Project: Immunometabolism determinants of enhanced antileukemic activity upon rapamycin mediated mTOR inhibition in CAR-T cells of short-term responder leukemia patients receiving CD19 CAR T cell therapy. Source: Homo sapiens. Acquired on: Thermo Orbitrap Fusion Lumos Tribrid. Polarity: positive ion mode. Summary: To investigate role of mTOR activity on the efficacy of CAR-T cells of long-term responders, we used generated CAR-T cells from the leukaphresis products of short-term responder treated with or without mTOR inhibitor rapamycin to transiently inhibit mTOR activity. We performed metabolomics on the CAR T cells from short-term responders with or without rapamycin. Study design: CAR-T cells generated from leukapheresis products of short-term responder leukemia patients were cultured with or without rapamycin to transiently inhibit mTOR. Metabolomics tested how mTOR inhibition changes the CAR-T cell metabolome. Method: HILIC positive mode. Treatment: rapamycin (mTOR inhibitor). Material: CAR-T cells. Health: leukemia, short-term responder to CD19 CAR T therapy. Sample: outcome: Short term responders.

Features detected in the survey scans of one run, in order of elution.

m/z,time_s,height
518.4930,65,5.0e5
421.1178,65,4.9e5
175.1483,65,4.7e5
340.3578,65,4.6e5
254.2115,65,4.0e5
350.3270,65,3.8e5
245.1748,65,3.6e5
729.3883,65,3.6e5
149.1325,65,3.6e5
114.0913,65,3.6e5
594.5812,65,3.5e5
195.1380,65,3.4e5
199.1931,65,3.4e5
536.5032,65,3.4e5
128.1070,65,3.3e5
170.1540,65,3.2e5
639.2842,65,2.7e5
106.0862,65,2.7e5
93.0698,65,2.6e5
179.1180,65,2.0e5
196.1444,65,2.0e5
354.3368,65,1.3e6
337.2012,65,1.1e6
133.1012,65,1.1e6
284.2950,65,8.7e5
149.0961,65,5.9e5
193.1587,65,5.7e5
415.3784,65,5.5e5
131.0855,65,4.8e5
189.1122,65,4.1e5
492.4772,65,4.0e5
486.4513,65,3.8e5
394.3528,65,3.7e5
371.3154,65,3.6e5
368.3155,65,3.3e5
408.3689,65,2.9e5
158.1539,65,2.4e5
109.0648,65,2.0e5
103.9553,66,1.2e6
387.3470,66,9.5e5
369.3363,66,9.2e5
509.2800,66,7.9e5
404.3736,66,7.8e5
256.2636,66,7.1e5
452.3942,66,4.3e5
83.0855,66,4.1e5
385.1776,66,3.7e5
233.9149,66,3.4e5
151.1481,66,2.8e5
192.1384,66,2.5e5
406.3528,66,2.3e5
411.3472,66,9.3e5
438.3788,66,6.1e5
97.1011,66,6.1e5
380.3366,66,3.4e5
400.3059,66,3.2e5
297.2789,66,2.8e5
81.0698,67,1.3e6
159.0804,67,7.8e5
123.1168,67,7.4e5
137.1325,67,5.2e5
471.3679,67,4.2e5
109.1012,67,1.4e6
506.4048,67,1.0e6
80.0495,67,1.0e6
397.3313,67,8.9e5
432.3954,67,7.2e5
229.1436,67,6.5e5
79.0416,67,5.5e5
239.2370,67,3.4e5
326.3046,67,2.9e5
510.2827,67,2.7e5
319.2995,67,2.7e5
234.1854,67,2.5e5
482.4050,68,1.1e6
401.3261,68,7.4e5
468.3316,68,7.2e5
496.4203,68,6.9e5
105.9535,68,6.2e5
424.3633,68,5.8e5
245.2266,68,5.8e5
444.3319,68,5.0e5
88.8205,68,3.0e5
263.2370,69,1.3e6
341.2685,69,8.1e5
523.2221,69,6.9e5
399.3255,69,4.5e5
500.2431,69,4.2e5
235.2421,69,3.4e5
213.1131,69,2.8e5
121.9661,69,1.3e6
468.3891,69,8.9e5
431.3505,69,7.0e5
117.0699,69,6.8e5
123.9644,69,5.7e5
115.0542,69,5.5e5
277.1073,69,4.1e5
413.3262,69,2.8e5
526.4310,70,1.1e6
104.0620,70,1.1e6
